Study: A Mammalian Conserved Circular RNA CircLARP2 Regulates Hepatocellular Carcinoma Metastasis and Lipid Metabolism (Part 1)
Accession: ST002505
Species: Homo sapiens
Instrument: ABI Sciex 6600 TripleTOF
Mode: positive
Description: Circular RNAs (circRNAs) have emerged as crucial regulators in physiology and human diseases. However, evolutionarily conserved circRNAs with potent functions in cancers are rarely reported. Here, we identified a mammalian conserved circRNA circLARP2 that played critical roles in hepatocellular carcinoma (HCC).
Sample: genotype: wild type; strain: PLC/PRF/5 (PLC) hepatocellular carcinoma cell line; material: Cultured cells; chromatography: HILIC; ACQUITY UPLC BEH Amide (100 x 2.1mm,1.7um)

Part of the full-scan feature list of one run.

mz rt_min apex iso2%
839.5626 10.09 1.9e6 -
339.2889 10.09 1.6e6 -
1434.1236 10.10 9.1e6 -
813.6081 10.10 6.8e6 -
591.5333 10.10 6.4e6 -
805.5548 10.10 3.0e6 -
522.5237 10.10 2.5e6 -
794.5645 10.11 6.5e6 -
702.5870 10.11 5.2e6 -
540.5346 10.11 4.9e6 -
643.5649 10.11 4.3e6 -
861.6671 10.11 4.2e6 -
762.5305 10.11 2.1e6 -
802.5591 10.11 1.9e6 -
740.5546 10.12 1.5e7 -
737.5304 10.12 2.0e6 -
1436.1380 10.14 2.1e7 40
1514.1666 10.14 1.3e7 59
1540.1740 10.14 1.1e7 35
1510.1560 10.14 9.8e6 -
1485.1394 10.14 6.2e6 -
1527.1479 10.14 3.4e6 -
832.5816 10.14 3.4e6 -
1535.1387 10.14 2.8e6 -
1459.1229 10.14 2.7e6 -
1560.1540 10.14 2.5e6 -
1450.1191 10.14 1.7e6 -
1486.1563 10.15 2.1e7 64
1462.1519 10.15 1.6e7 -
1460.1403 10.15 1.3e7 -
848.6147 10.15 5.3e6 -
1477.1351 10.15 3.7e6 -
805.6373 10.15 2.6e6 -
1586.1777 10.15 2.2e6 -
338.3409 10.15 1.9e6 -
836.5434 10.15 1.6e6 -
536.5025 10.17 4.3e6 -
548.5390 10.17 3.2e6 -
678.5053 10.17 2.5e6 -
862.6709 10.17 2.2e6 -
1501.1349 10.17 2.1e6 -
655.5645 10.18 1.2e7 -
609.5226 10.18 8.6e6 -
1052.7068 10.18 5.3e6 42
1034.6973 10.18 2.3e6 -
1655.1072 10.18 2.2e6 -
1546.1595 10.18 2.2e6 -
915.5925 10.18 2.0e6 -
889.5780 10.19 2.1e7 -
1566.1835 10.19 5.3e6 -
1588.2006 10.19 5.1e6 80
341.3045 10.19 4.2e6 -
1520.1390 10.19 2.7e6 -
932.6201 10.19 2.3e6 -
1598.1830 10.19 1.9e6 -
1512.1705 10.20 2.0e7 -
1536.1722 10.20 1.0e7 106
648.4946 10.20 5.5e6 -
831.6066 10.20 4.7e6 -
663.4529 10.20 2.0e6 -
1562.1864 10.21 7.4e6 56
934.6341 10.21 5.9e6 -
911.5597 10.21 5.3e6 -
1452.1334 10.21 3.2e6 -
1522.1491 10.21 2.8e6 -
1615.2210 10.21 2.3e6 -
269.2104 10.21 2.2e6 -
1548.1610 10.21 2.2e6 -
754.5727 10.22 2.3e7 -
1524.1578 10.22 2.7e6 -
1605.1996 10.22 2.5e6 -
830.6037 10.24 8.8e6 -
1576.1615 10.24 3.4e6 -
842.6024 10.24 2.3e6 -
635.5385 10.24 1.8e6 -
264.2678 10.24 1.5e6 -
1628.1951 10.25 4.4e6 45
1602.1826 10.25 3.1e6 -
778.5683 10.25 1.7e6 -
721.6148 10.25 1.5e6 -
1552.1662 10.26 1.1e7 57
755.5764 10.26 9.9e6 -
1578.1800 10.26 8.3e6 51
764.6136 10.26 4.4e6 -
1606.1892 10.26 2.9e6 -
819.5704 10.26 1.9e6 -
1531.1688 10.26 1.9e6 -
1613.0931 10.26 1.5e6 -
856.5817 10.28 7.4e6 -
806.5653 10.28 5.3e6 -
894.6036 10.28 2.6e6 -
696.5750 10.28 2.5e6 -
681.5798 10.28 1.7e6 -
720.6059 10.29 3.4e6 -
696.4921 10.29 2.4e6 -
1668.1867 10.29 2.4e6 74
617.5489 10.30 2.2e7 11
792.5517 10.30 1.1e7 -
1508.1023 10.30 9.4e6 -
1558.1180 10.30 6.6e6 -
1442.0910 10.30 5.8e6 46
1618.1773 10.30 5.2e6 61
1466.0595 10.30 4.9e6 -
1568.1708 10.30 4.1e6 -
547.3985 10.30 4.1e6 -
1595.1793 10.30 2.8e6 -
1644.1923 10.30 2.4e6 -
1523.1175 10.30 2.1e6 -
1655.2139 10.30 1.6e6 -
361.2729 10.31 2.2e7 -
731.5755 10.31 2.1e7 -
1398.0314 10.31 1.6e7 37
533.4919 10.31 1.3e7 -
484.2815 10.31 1.1e7 -
1428.0418 10.31 8.7e6 34
651.5329 10.31 3.8e6 -
1584.1324 10.31 3.5e6 -
877.5791 10.31 2.7e6 -
746.5115 10.32 1.3e7 -
1534.1163 10.32 4.6e6 -
330.2785 10.32 3.5e6 -
521.5110 10.32 1.8e6 -
1470.1132 10.33 3.7e6 -
1492.0912 10.33 3.2e6 -
313.2728 10.33 2.5e6 -
434.2657 10.33 1.8e6 -
814.6137 10.33 1.5e6 -
266.2836 10.35 9.6e6 -
311.2575 10.35 6.2e6 -
1560.1293 10.35 5.4e6 42
1586.1456 10.35 3.2e6 -
438.2972 10.35 3.0e6 -
279.2675 10.35 2.7e6 -
1497.1128 10.35 2.7e6 -
652.5369 10.35 2.3e6 -
1478.0585 10.35 1.7e6 -
754.5364 10.36 2.2e7 -
1474.0605 10.36 2.1e7 51
768.5518 10.36 2.0e7 -
627.5332 10.36 9.3e6 -
1424.0435 10.36 6.2e6 56
611.5291 10.36 4.4e6 -
510.2970 10.36 4.2e6 -
840.5755 10.36 2.7e6 -
385.2727 10.36 1.5e6 -
1458.0871 10.37 1.2e7 47
723.5176 10.37 8.9e6 -
741.5477 10.37 5.6e6 -
1454.0598 10.37 3.6e6 -
1527.1529 10.37 3.0e6 -
1500.0737 10.38 1.0e7 36
613.5179 10.38 6.2e6 -
1452.1351 10.38 4.8e6 -
1480.0632 10.38 4.0e6 -
1518.1441 10.38 3.8e6 -
1569.1635 10.38 2.6e6 -
621.5222 10.38 2.4e6 -
844.6197 10.39 2.0e7 18
1484.1029 10.39 1.9e7 51
1478.1507 10.39 1.2e7 48
756.5488 10.39 1.0e7 -
769.5554 10.39 1.0e7 -
1570.1756 10.39 8.3e6 53
780.5521 10.39 8.1e6 -
1438.1185 10.39 6.9e6 69
832.6205 10.39 6.8e6 -
772.5239 10.39 5.8e6 -
1544.1568 10.39 5.4e6 -
1541.1685 10.39 2.6e6 -
387.2884 10.41 1.1e7 -
390.2757 10.41 7.0e6 -
559.5076 10.41 4.9e6 -
882.6040 10.41 3.5e6 -
753.5867 10.41 3.2e6 -
639.5329 10.41 3.1e6 -
1408.0717 10.41 2.2e6 -
292.2992 10.41 2.1e6 -
1596.1917 10.42 5.4e6 44
1434.0890 10.42 4.1e6 -
635.5379 10.42 3.6e6 -
783.6049 10.42 2.4e6 -
713.5926 10.42 2.3e6 -
1510.1183 10.43 1.8e7 47
1504.1649 10.43 1.3e7 48
1528.1654 10.43 1.2e7 74
1465.1632 10.43 1.1e7 38
1464.1346 10.43 7.8e6 -
1502.1532 10.43 7.4e6 -
631.5646 10.43 7.1e6 -
1532.1647 10.43 5.8e6 -
757.6215 10.43 5.1e6 -
548.5387 10.43 3.9e6 -
872.6448 10.43 2.6e6 -
866.5829 10.43 2.2e6 -
643.5650 10.44 7.0e6 -
890.6545 10.44 4.7e6 -
861.6664 10.44 4.5e6 -
1491.1823 10.45 1.6e7 47
1558.1743 10.45 3.6e6 -
1461.1064 10.45 3.0e6 -
783.5687 10.48 1.2e7 -
1490.1490 10.48 8.8e6 -
1542.1499 10.48 4.7e6 -
217.8635 10.55 3.5e6 -
765.5988 10.56 4.6e6 -
707.5769 10.57 9.7e6 -
752.5567 10.59 4.4e6 -
217.8604 10.59 3.9e6 -
1570.1757 10.59 9.1e6 -
1555.1483 10.59 3.5e6 -
1552.1294 10.60 2.1e7 58
700.5262 10.60 2.0e7 -
763.5493 10.60 8.0e6 -
1492.1640 10.61 4.9e6 -
783.6361 10.62 5.0e6 -
757.6226 10.62 6.3e6 -
1530.1782 10.62 4.7e6 -
522.3551 10.62 2.4e6 -
1597.1980 10.64 1.2e7 -
1622.2094 10.64 6.1e6 59
1584.1003 10.64 4.8e6 -
607.5555 10.64 4.6e6 -
1577.1533 10.64 3.5e6 -
217.8571 10.64 3.3e6 -
677.5488 10.65 4.2e6 -
791.5610 10.66 2.3e7 -
1596.1923 10.66 1.1e7 -
1557.1973 10.66 6.0e6 -
601.5179 10.66 4.9e6 -
742.5369 10.67 1.7e7 -
818.5676 10.67 1.4e7 -
712.5262 10.67 5.2e6 -
657.5808 10.67 4.1e6 -
785.5853 10.67 3.5e6 -
1518.1817 10.68 1.5e7 -
502.4974 10.68 2.2e7 -
838.6211 10.68 1.5e7 -
862.6304 10.68 1.4e7 -
282.2784 10.69 8.4e6 -
490.4969 10.69 4.1e6 -
1563.1524 10.69 3.4e6 -
780.5888 10.69 3.3e6 -
772.6132 10.70 4.9e6 -
1583.2120 10.70 3.7e6 -
738.5414 10.72 2.1e7 15
1555.1587 10.72 2.9e6 -
1537.1350 10.73 7.6e6 -
560.5009 10.73 5.0e6 -
824.5563 10.73 4.4e6 -
635.5387 10.73 4.3e6 -
724.5257 10.73 3.8e6 -
1562.1536 10.73 3.4e6 -
1564.1571 10.73 3.2e6 -
793.5922 10.73 2.0e6 -
627.5335 10.74 1.2e7 -
772.5790 10.74 1.0e7 -
816.5740 10.74 5.7e6 -
494.5648 10.74 3.1e6 -
717.5600 10.74 2.3e6 -
756.5883 10.76 2.0e7 -
742.5725 10.76 5.9e6 -
806.6054 10.76 3.5e6 -
1511.1266 10.76 3.2e6 -
782.6044 10.77 1.9e7 -
692.5210 10.77 1.8e7 -
888.6461 10.77 1.3e7 -
764.5574 10.77 1.1e7 -
364.2601 10.77 3.9e6 -
1545.1978 10.77 3.5e6 -
674.5099 10.77 2.2e6 -
1604.1976 10.78 1.4e7 54
808.6202 10.78 1.1e7 -
551.5025 10.78 9.9e6 -
609.5226 10.78 8.8e6 -
802.5727 10.78 8.4e6 20
1579.1861 10.78 8.0e6 -
1508.1628 10.78 7.9e6 37
840.5848 10.78 5.2e6 -
834.5970 10.78 5.2e6 -
703.5729 10.78 3.5e6 -
1534.1779 10.79 1.7e7 42
1566.1796 10.79 3.6e6 85
743.5762 10.79 3.4e6 -
817.5774 10.79 2.5e6 -
750.6275 10.79 1.9e6 -
844.6200 10.80 1.5e7 -
1598.2085 10.80 1.0e7 61
1630.2139 10.80 3.6e6 -
1528.1637 10.80 3.5e6 -
1592.1948 10.80 3.1e6 -
780.5517 10.80 2.2e6 -
1569.2000 10.80 1.9e6 -
1560.1938 10.82 1.0e7 57
1554.1815 10.82 7.9e6 85
891.5939 10.82 6.3e6 -
1581.1965 10.82 4.7e6 -
745.6209 10.82 3.9e6 -
1512.1301 10.82 3.6e6 -
1586.2029 10.82 3.3e6 68
1486.1181 10.82 2.9e6 -
1543.1807 10.82 2.9e6 -
662.5104 10.82 2.2e6 -
1516.1651 10.82 2.1e6 -
269.2105 10.82 1.7e6 -
908.6196 10.83 8.0e6 -
756.5519 10.83 4.7e6 -
874.6306 10.83 3.5e6 -
564.5339 10.83 2.9e6 -
1610.1296 10.83 2.6e6 -
615.5332 10.83 1.9e6 -
217.8602 10.83 1.9e6 -
313.2729 10.84 2.8e6 -
1570.2034 10.84 2.4e6 -
251.1999 10.84 2.2e6 -
262.2524 10.84 2.0e6 -
740.5180 10.86 1.0e7 -
848.6140 10.86 8.4e6 -
1444.0722 10.86 4.2e6 -
1466.1094 10.86 3.5e6 -
1468.0775 10.86 3.4e6 -
1460.0664 10.86 1.5e6 -
585.5233 10.87 3.8e6 -
792.5893 10.87 2.6e6 -
819.6513 10.87 2.5e6 -
1514.1454 10.87 1.8e6 -
810.6551 10.88 1.5e7 -
546.5234 10.88 1.1e7 -
728.6025 10.88 7.4e6 -
548.5386 10.88 4.8e6 -
716.5563 10.88 3.5e6 -
1504.1305 10.89 1.9e7 53
1478.1138 10.89 1.2e7 -
710.5915 10.89 1.2e7 -
1445.0751 10.89 4.3e6 -
1406.0548 10.89 3.4e6 -
1459.0548 10.89 2.8e6 -
1539.1504 10.89 2.7e6 -
1509.0776 10.89 2.2e6 -
1492.1305 10.90 1.2e7 -
1380.9831 10.90 3.9e6 -
327.0770 10.90 2.0e6 -
454.2924 10.90 1.6e6 -
723.5094 10.91 2.3e7 14
551.3275 10.91 1.9e7 -
736.5416 10.91 1.8e7 -
798.5939 10.91 1.7e7 -
495.2650 10.91 1.3e7 -
751.5605 10.91 1.1e7 -
1530.1469 10.91 1.0e7 44
1342.9232 10.91 7.4e6 53
1528.1333 10.91 3.5e6 -
439.2024 10.91 3.1e6 -
778.6109 10.91 3.0e6 -
547.5069 10.91 2.7e6 -
707.4912 10.91 2.7e6 -
767.5794 10.91 2.7e6 -
706.5376 10.91 2.1e6 -
280.2628 10.91 1.5e6 -
738.5423 10.92 2.3e7 -
824.6113 10.92 9.2e6 -
1542.1440 10.92 5.4e6 35
1555.1480 10.92 4.0e6 -
1456.0722 10.92 3.6e6 -
832.6193 10.92 2.8e6 -
1482.0855 10.92 2.4e6 -
667.4467 10.92 2.3e6 -
339.2888 10.95 4.2e6 -
850.6290 10.95 4.1e6 -
806.5661 10.95 2.7e6 -
658.5832 10.95 2.5e6 -
279.2316 10.95 1.9e6 -
1536.0948 10.96 1.6e7 65
1518.1494 10.96 6.8e6 -
1554.1478 10.96 5.7e6 -
341.3046 10.96 5.3e6 -
653.5490 10.98 2.1e7 15
308.2940 10.98 8.5e6 -
1562.1101 10.98 4.4e6 -
1594.2072 10.98 2.0e6 -
269.2105 10.98 1.7e6 -
1504.1661 10.99 1.7e7 -
714.5409 10.99 1.1e7 -
766.5338 10.99 8.8e6 -
1556.1600 10.99 4.6e6 -
657.5809 10.99 4.6e6 -
478.3282 10.99 3.3e6 -
1471.0898 10.99 2.7e6 -
862.6299 11.00 1.8e7 16
1493.1710 11.00 1.3e7 -
1478.1473 11.00 7.0e6 55
1580.1738 11.00 2.6e6 -
797.5835 11.00 2.4e6 -
251.2000 11.00 1.9e6 -
1466.9068 11.01 1.8e7 38
804.5864 11.01 2.2e6 -
1506.1689 11.02 7.0e6 -
740.5528 11.02 6.9e6 -
1530.1801 11.04 1.2e7 57
829.6764 11.04 7.2e6 -
1483.9309 11.04 2.4e6 -
